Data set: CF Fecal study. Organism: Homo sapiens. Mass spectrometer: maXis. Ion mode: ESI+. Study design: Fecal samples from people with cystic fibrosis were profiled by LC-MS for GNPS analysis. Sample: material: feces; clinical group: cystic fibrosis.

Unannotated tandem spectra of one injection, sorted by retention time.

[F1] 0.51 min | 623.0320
125.9891 17
191.9629 15
245.9376 25
247.9296 16
270.9302 16
274.9344 26
287.9417 15
288.9330 18
289.9490 16
291.9361 18
331.9540 22
351.9581 18
393.9679 69
413.9743 32
414.9659 15
415.9676 18
455.9857 52
475.9905 53
477.9858 67
540.0054 58
558.0182 27
623.0339 100

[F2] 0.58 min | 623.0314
204.9739 10
243.9373 14
269.9363 18
287.9488 23
289.9404 18
290.9327 23
291.9361 18
331.9514 45
351.9575 17
353.9558 26
391.9727 10
393.9707 35
413.9761 27
415.9700 38
455.9864 35
475.9948 41
477.9876 45
478.9825 11
494.0036 17
540.0061 83
558.0135 48
623.0310 100

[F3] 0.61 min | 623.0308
166.0853 9
247.9310 9
285.9523 12
289.9421 16
290.9308 10
292.9207 10
331.9553 19
332.9411 10
336.9470 14
349.9614 9
351.9557 21
393.9671 25
413.9753 14
415.9670 10
455.9907 18
475.9910 18
477.9877 30
478.9792 8
540.0079 51
541.0096 11
558.0143 36
623.0331 100

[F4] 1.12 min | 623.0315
125.9921 10
168.0040 9
204.9735 13
287.9491 10
289.9403 12
291.9413 16
329.9580 15
331.9554 19
332.9458 8
351.9575 11
353.9493 10
373.9610 10
393.9716 19
413.9748 21
415.9737 21
455.9841 21
475.9958 28
477.9866 34
540.0075 49
541.0059 20
558.0142 28
623.0300 100

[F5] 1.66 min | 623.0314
247.9298 15
269.9339 14
274.9320 21
289.9409 15
292.9198 15
329.9576 19
331.9556 23
349.9646 15
351.9622 15
352.9464 20
353.9579 20
393.9698 54
395.9651 18
413.9774 21
415.9743 38
455.9861 29
475.9917 39
477.9863 35
540.0037 71
558.0142 52
602.0217 17
623.0314 100

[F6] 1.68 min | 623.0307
125.9916 15
186.9608 9
245.9361 12
247.9345 8
269.9352 9
289.9436 12
290.9279 8
309.9488 14
311.9490 9
331.9536 14
349.9619 8
351.9616 12
393.9698 22
413.9782 20
414.9648 9
455.9868 29
475.9936 24
477.9883 31
540.0037 60
541.0125 11
558.0178 31
623.0327 100

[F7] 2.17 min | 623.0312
248.9183 8
269.9366 12
291.9364 8
331.9527 21
349.9626 8
351.9613 8
353.9485 8
354.9415 8
371.9674 12
373.9592 12
393.9719 22
413.9786 18
415.9740 13
455.9892 13
457.9874 7
475.9902 15
476.9944 9
477.9908 30
540.0067 63
541.0093 9
558.0164 16
623.0327 100

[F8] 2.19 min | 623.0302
186.9629 11
268.9897 9
287.9460 8
289.9430 13
309.9497 8
316.9387 10
329.9607 9
331.9539 14
351.9594 17
352.9471 9
393.9685 35
411.9805 13
413.9739 19
455.9886 32
457.9869 11
475.9905 26
476.9937 11
477.9902 38
540.0081 100
541.0141 13
558.0168 22
623.0348 63

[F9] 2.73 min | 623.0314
267.9407 16
289.9453 21
311.9506 18
331.9530 37
349.9625 20
351.9598 19
353.9537 26
354.9450 18
373.9623 14
393.9723 44
411.9854 18
413.9770 21
415.9708 41
416.9544 15
455.9897 37
475.9929 51
477.9876 39
540.0021 100
541.0035 17
558.0172 43
559.0156 18
623.0286 100

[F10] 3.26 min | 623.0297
168.0008 12
226.1202 12
247.9284 12
269.9387 17
285.9478 15
289.9416 20
291.9375 36
292.9218 12
309.9470 16
331.9497 14
333.9545 13
336.9435 15
351.9600 18
353.9481 19
391.9714 16
393.9696 43
413.9774 26
475.9900 31
477.9910 21
540.0017 60
558.0166 31
623.0305 100

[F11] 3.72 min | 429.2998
105.0703 11
110.0686 13
120.0824 24
133.1017 12
136.0748 21
147.1160 13
157.0974 11
162.0927 13
197.1297 12
199.1453 18
201.1248 12
245.1880 18
263.1377 12
265.1598 10
267.1697 10
303.1971 17
304.2020 15
307.1662 11
355.2229 12
411.2881 22
412.2924 11
429.2982 100

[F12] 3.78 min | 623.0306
120.0813 15
212.9142 16
245.9344 12
267.9422 14
288.9263 12
289.9404 14
331.9539 13
333.9490 12
334.9344 13
349.9600 13
352.9348 13
393.9722 27
413.9735 29
415.9753 20
455.9899 30
457.9855 16
475.9951 23
477.9877 32
478.9890 13
540.0024 62
558.0169 14
623.0279 100
